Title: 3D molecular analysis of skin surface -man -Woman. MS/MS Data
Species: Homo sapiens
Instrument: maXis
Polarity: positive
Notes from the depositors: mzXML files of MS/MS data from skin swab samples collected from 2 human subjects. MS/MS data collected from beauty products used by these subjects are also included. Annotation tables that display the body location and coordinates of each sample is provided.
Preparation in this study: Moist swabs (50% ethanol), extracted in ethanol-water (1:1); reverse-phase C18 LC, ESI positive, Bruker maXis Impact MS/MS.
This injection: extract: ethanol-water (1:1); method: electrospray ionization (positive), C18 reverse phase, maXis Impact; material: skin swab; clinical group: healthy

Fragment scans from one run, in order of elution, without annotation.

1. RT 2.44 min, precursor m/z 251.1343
109.031 <84>, 197.098 <100>, 207.061 <90>, 208.070 <69>, 220.080 <84>, 227.114 <100>, 233.940 <76>, 235.125 <79>, 249.073 <69>, 249.114 <72>

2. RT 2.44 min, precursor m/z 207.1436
107.088 <100>, 121.066 <73>, 143.998 <64>, 149.093 <62>, 164.062 <75>, 164.969 <64>, 179.145 <95>, 187.097 <79>, 189.142 <71>, 205.084 <45>

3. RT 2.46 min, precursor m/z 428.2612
114.056 <27>, 177.105 <27>, 199.092 <22>, 219.056 <22>, 310.829 <28>, 346.130 <26>, 366.161 <23>, 375.138 <29>, 397.160 <31>, 411.228 <100>

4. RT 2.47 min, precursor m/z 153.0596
91.023 <49>, 95.050 <32>, 105.069 <52>, 109.099 <41>, 110.010 <31>, 125.059 <100>, 135.078 <42>

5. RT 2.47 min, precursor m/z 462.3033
107.051 <38>, 157.135 <35>, 177.113 <36>, 233.036 <34>, 267.109 <34>, 285.132 <50>, 328.857 <32>, 339.190 <33>, 341.058 <31>, 445.265 <100>

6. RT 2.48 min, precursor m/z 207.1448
108.079 <75>, 108.875 <83>, 123.080 <78>, 123.133 <29>, 131.008 <51>, 137.098 <66>, 162.101 <86>, 167.110 <85>, 170.097 <73>, 207.143 <100>

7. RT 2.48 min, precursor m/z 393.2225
121.031 <58>, 149.023 <100>, 167.028 <52>, 219.045 <58>, 221.129 <56>, 228.135 <88>, 277.061 <64>, 291.067 <67>, 327.134 <74>, 352.192 <70>

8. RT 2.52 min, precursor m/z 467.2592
190.065 <65>, 209.764 <53>, 220.083 <61>, 247.096 <58>, 262.104 <59>, 362.049 <68>, 380.088 <74>, 403.707 <100>, 424.189 <72>, 463.254 <68>

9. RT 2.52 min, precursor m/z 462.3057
129.070 <39>, 133.094 <26>, 145.104 <25>, 209.047 <24>, 233.131 <23>, 247.127 <26>, 265.142 <83>, 445.259 <100>, 446.269 <31>, 446.737 <24>

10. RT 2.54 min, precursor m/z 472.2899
122.844 <18>, 177.121 <19>, 219.118 <18>, 237.104 <22>, 305.164 <30>, 306.180 <20>, 363.037 <19>, 455.250 <100>, 456.250 <38>, 457.251 <26>

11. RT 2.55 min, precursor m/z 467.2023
122.082 <68>, 158.069 <68>, 176.082 <82>, 195.072 <66>, 196.880 <69>, 215.036 <66>, 362.082 <74>, 375.153 <100>, 401.096 <80>, 455.248 <72>

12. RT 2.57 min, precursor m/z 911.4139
265.148 <27>, 291.118 <24>, 313.163 <25>, 397.101 <26>, 404.107 <25>, 445.199 <28>, 467.181 <100>, 483.183 <32>, 529.163 <28>, 908.752 <30>

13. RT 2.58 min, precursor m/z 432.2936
133.088 <25>, 177.112 <18>, 202.088 <22>, 236.069 <22>, 264.160 <23>, 265.128 <23>, 285.149 <28>, 414.328 <19>, 415.250 <100>, 416.257 <45>

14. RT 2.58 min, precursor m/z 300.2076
101.023 <15>, 102.087 <14>, 149.062 <15>, 191.109 <17>, 193.136 <100>, 254.035 <14>, 257.246 <15>, 259.023 <14>, 263.133 <16>, 285.134 <16>

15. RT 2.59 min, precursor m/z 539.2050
151.041 <79>, 271.091 <83>, 311.089 <79>, 336.071 <79>, 343.103 <100>, 344.112 <79>, 480.484 <80>, 486.878 <86>, 505.160 <97>, 536.236 <79>

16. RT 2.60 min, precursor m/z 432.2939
133.079 <13>, 249.114 <12>, 265.166 <13>, 290.039 <13>, 303.096 <12>, 350.949 <13>, 415.254 <100>, 416.249 <21>, 428.026 <13>, 430.205 <17>

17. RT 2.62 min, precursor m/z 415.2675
121.066 <38>, 133.064 <40>, 133.086 <38>, 134.088 <40>, 177.111 <100>, 201.071 <38>, 259.033 <37>, 265.044 <43>, 358.129 <44>, 380.271 <47>

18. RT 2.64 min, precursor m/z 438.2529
151.036 <77>, 180.071 <77>, 191.074 <87>, 269.071 <93>, 361.213 <84>, 385.156 <86>, 408.399 <100>, 410.118 <87>, 419.228 <87>, 427.763 <98>

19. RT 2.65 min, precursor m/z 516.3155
297.300 <10>, 305.169 <11>, 313.058 <11>, 349.184 <13>, 393.211 <13>, 456.258 <10>, 499.274 <100>, 500.280 <21>, 501.280 <16>, 513.651 <12>

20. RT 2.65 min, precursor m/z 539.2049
109.064 <75>, 184.072 <66>, 191.112 <75>, 267.171 <70>, 271.102 <94>, 286.091 <68>, 349.394 <68>, 454.940 <87>, 490.020 <71>, 537.231 <100>

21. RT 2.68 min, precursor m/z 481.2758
120.078 <43>, 137.060 <100>, 177.109 <42>, 272.116 <44>, 297.119 <77>, 315.123 <67>, 325.048 <43>, 327.118 <47>, 427.241 <44>, 462.270 <44>

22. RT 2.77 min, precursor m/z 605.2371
122.080 <67>, 189.047 <65>, 234.074 <61>, 436.181 <64>, 481.585 <60>, 528.716 <73>, 602.227 <100>, 602.281 <58>, 602.713 <64>, 603.282 <72>

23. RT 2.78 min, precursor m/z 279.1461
135.046 <62>, 155.878 <62>, 173.048 <63>, 173.078 <63>, 187.079 <62>, 217.107 <73>, 218.106 <68>, 225.095 <61>, 237.138 <72>, 239.087 <100>

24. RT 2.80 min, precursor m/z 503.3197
131.068 <31>, 133.087 <100>, 177.109 <37>, 209.143 <35>, 221.137 <41>, 264.857 <30>, 285.086 <34>, 392.113 <31>, 471.100 <33>, 492.892 <32>

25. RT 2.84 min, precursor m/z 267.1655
99.093 <58>, 129.983 <45>, 140.043 <46>, 204.074 <46>, 207.136 <49>, 211.159 <46>, 217.088 <42>, 222.075 <46>, 249.112 <90>, 265.141 <100>

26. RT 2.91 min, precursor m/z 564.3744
133.085 <13>, 222.146 <15>, 307.156 <15>, 309.189 <15>, 387.151 <16>, 486.313 <14>, 547.331 <100>, 548.340 <33>, 549.332 <16>, 550.339 <14>

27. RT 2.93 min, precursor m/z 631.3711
99.042 <62>, 221.138 <90>, 305.156 <100>, 331.170 <72>, 393.212 <73>, 573.958 <69>, 592.015 <69>, 613.364 <66>, 629.212 <75>, 629.377 <69>

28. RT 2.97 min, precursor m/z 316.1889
131.091 <42>, 133.084 <80>, 146.016 <48>, 151.095 <40>, 207.153 <41>, 263.145 <67>, 269.201 <41>, 307.172 <88>, 314.186 <42>, 316.187 <100>

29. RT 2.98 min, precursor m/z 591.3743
133.086 <80>, 163.080 <55>, 175.091 <57>, 307.153 <61>, 440.125 <61>, 467.561 <63>, 570.079 <58>, 574.802 <66>, 574.945 <58>, 589.306 <100>

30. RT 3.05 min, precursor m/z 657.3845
249.142 <15>, 267.157 <19>, 285.130 <100>, 286.130 <20>, 375.023 <14>, 393.185 <46>, 394.193 <26>, 397.123 <20>, 487.139 <15>, 654.411 <18>

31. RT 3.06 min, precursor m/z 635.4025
110.972 <31>, 175.097 <29>, 179.034 <31>, 267.156 <100>, 285.177 <28>, 345.210 <36>, 368.217 <31>, 393.156 <36>, 407.259 <29>, 510.220 <33>

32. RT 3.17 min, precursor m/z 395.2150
161.028 <38>, 167.069 <38>, 217.109 <36>, 243.059 <36>, 247.112 <48>, 255.126 <48>, 349.174 <38>, 380.170 <50>, 393.188 <100>, 393.223 <55>

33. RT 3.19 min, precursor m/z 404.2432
133.086 <42>, 177.115 <42>, 197.108 <43>, 219.125 <100>, 263.151 <64>, 285.160 <55>, 307.180 <40>, 360.200 <39>, 393.215 <37>, 402.117 <37>

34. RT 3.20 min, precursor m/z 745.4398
205.059 <86>, 237.009 <79>, 299.053 <94>, 369.093 <89>, 562.251 <76>, 637.129 <74>, 639.814 <95>, 645.601 <100>, 649.926 <76>, 743.363 <90>

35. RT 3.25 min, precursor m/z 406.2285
229.132 <38>, 232.137 <39>, 264.142 <37>, 277.098 <43>, 388.090 <52>, 391.216 <46>, 395.226 <100>, 396.245 <48>, 404.205 <65>, 404.706 <67>

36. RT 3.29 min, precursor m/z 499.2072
133.085 <57>, 136.056 <55>, 151.035 <87>, 153.063 <55>, 211.095 <51>, 297.002 <49>, 391.195 <50>, 456.208 <54>, 478.229 <100>, 497.262 <46>

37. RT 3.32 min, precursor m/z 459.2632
133.088 <50>, 157.115 <39>, 181.047 <37>, 230.126 <38>, 234.098 <36>, 350.188 <40>, 413.256 <36>, 448.250 <86>, 448.757 <52>, 457.146 <100>

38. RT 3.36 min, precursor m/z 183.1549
95.052 <7>, 96.116 <20>, 97.968 <18>, 123.076 <14>, 156.140 <100>, 157.139 <17>, 166.091 <16>, 180.999 <13>, 181.058 <10>, 181.128 <17>

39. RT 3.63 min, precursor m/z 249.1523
120.987 <98>, 128.008 <69>, 138.055 <81>, 143.107 <69>, 146.098 <100>, 209.074 <75>, 212.979 <73>, 232.075 <77>, 232.115 <69>, 247.137 <75>

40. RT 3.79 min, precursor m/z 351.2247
153.086 <41>, 153.835 <41>, 181.128 <38>, 184.094 <40>, 259.159 <41>, 295.112 <38>, 298.128 <44>, 315.199 <41>, 341.375 <42>, 349.204 <100>

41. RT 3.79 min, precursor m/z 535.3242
103.080 <41>, 199.126 <41>, 263.114 <41>, 303.083 <43>, 360.087 <49>, 391.128 <41>, 392.251 <50>, 428.229 <56>, 532.277 <44>, 533.309 <100>

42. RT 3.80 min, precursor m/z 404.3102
111.079 <91>, 134.021 <84>, 159.045 <91>, 201.074 <91>, 214.221 <91>, 278.073 <86>, 301.104 <82>, 308.711 <96>, 345.217 <100>, 402.190 <91>

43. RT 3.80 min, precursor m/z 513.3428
133.089 <96>, 144.077 <55>, 188.105 <55>, 235.792 <66>, 467.247 <52>, 498.968 <51>, 505.784 <51>, 505.949 <100>, 511.241 <52>, 511.307 <75>

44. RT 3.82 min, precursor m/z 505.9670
124.078 <69>, 144.077 <68>, 155.104 <68>, 221.135 <100>, 265.139 <72>, 309.180 <89>, 435.068 <68>, 492.950 <68>, 498.595 <85>, 503.848 <68>

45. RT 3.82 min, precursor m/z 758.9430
137.065 <63>, 205.127 <57>, 249.156 <63>, 410.123 <61>, 441.178 <64>, 445.125 <56>, 748.121 <100>, 755.421 <69>, 755.728 <58>, 757.312 <63>

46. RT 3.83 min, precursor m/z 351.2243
99.043 <14>, 195.097 <14>, 211.128 <17>, 264.090 <14>, 276.698 <16>, 293.173 <14>, 298.303 <17>, 304.126 <17>, 349.159 <29>, 349.196 <100>

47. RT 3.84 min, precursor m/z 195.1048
96.992 <56>, 119.047 <51>, 151.120 <67>, 151.962 <69>, 152.061 <100>, 153.843 <22>, 169.051 <40>, 193.082 <82>

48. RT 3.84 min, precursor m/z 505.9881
177.112 <59>, 199.124 <100>, 221.135 <64>, 243.158 <83>, 279.838 <41>, 368.225 <38>, 445.137 <37>, 480.738 <38>, 491.281 <39>, 498.964 <41>

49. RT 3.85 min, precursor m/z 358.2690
125.000 <66>, 151.037 <71>, 161.059 <76>, 197.159 <66>, 256.086 <61>, 261.039 <71>, 323.178 <70>, 329.104 <82>, 356.235 <100>, 356.275 <67>

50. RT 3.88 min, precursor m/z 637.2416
113.068 <61>, 152.058 <59>, 177.116 <63>, 186.035 <53>, 223.060 <86>, 321.198 <54>, 400.033 <63>, 401.145 <57>, 409.305 <54>, 635.311 <100>

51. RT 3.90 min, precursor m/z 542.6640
125.097 <76>, 156.114 <74>, 387.167 <77>, 417.177 <76>, 510.012 <95>, 510.516 <74>, 525.421 <82>, 527.682 <82>, 539.246 <85>, 540.996 <100>

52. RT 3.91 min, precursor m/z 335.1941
105.080 <67>, 151.911 <71>, 165.064 <69>, 207.041 <67>, 218.212 <72>, 219.142 <65>, 229.117 <67>, 281.068 <69>, 333.130 <96>, 333.205 <100>

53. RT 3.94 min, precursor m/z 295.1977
96.079 <24>, 98.097 <22>, 143.092 <28>, 150.971 <23>, 160.136 <100>, 189.093 <27>, 211.078 <27>, 259.123 <22>, 293.177 <71>, 293.244 <51>

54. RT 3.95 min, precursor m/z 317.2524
165.053 <12>, 167.033 <12>, 198.185 <100>, 199.192 <21>, 209.122 <12>, 253.136 <11>, 271.240 <13>, 283.160 <11>, 310.188 <11>, 315.220 <16>

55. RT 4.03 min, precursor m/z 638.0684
133.085 <66>, 177.115 <100>, 243.142 <63>, 403.132 <59>, 404.004 <60>, 407.210 <81>, 441.269 <62>, 623.365 <62>, 635.380 <78>, 636.389 <69>

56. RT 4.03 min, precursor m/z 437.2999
151.044 <21>, 165.107 <18>, 282.170 <25>, 289.142 <18>, 321.252 <21>, 375.239 <27>, 384.731 <18>, 412.205 <23>, 435.146 <22>, 435.236 <100>

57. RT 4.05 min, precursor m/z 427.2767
107.089 <62>, 175.072 <84>, 239.057 <61>, 263.111 <67>, 364.260 <63>, 365.237 <67>, 392.282 <62>, 416.162 <100>, 425.209 <83>, 425.249 <91>

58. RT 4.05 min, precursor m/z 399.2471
151.120 <75>, 182.053 <66>, 217.161 <78>, 223.099 <79>, 251.082 <72>, 251.205 <67>, 357.080 <66>, 362.261 <67>, 379.278 <100>, 383.171 <66>

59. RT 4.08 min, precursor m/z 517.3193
125.095 <81>, 243.145 <84>, 247.080 <86>, 254.140 <89>, 267.080 <90>, 279.839 <94>, 418.259 <100>, 508.679 <98>, 515.800 <82>, 517.325 <84>

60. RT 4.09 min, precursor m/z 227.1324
107.091 <93>, 155.106 <60>, 175.059 <77>, 181.172 <90>, 186.954 <100>, 193.807 <90>, 207.129 <90>, 209.177 <91>, 211.165 <60>, 225.107 <79>
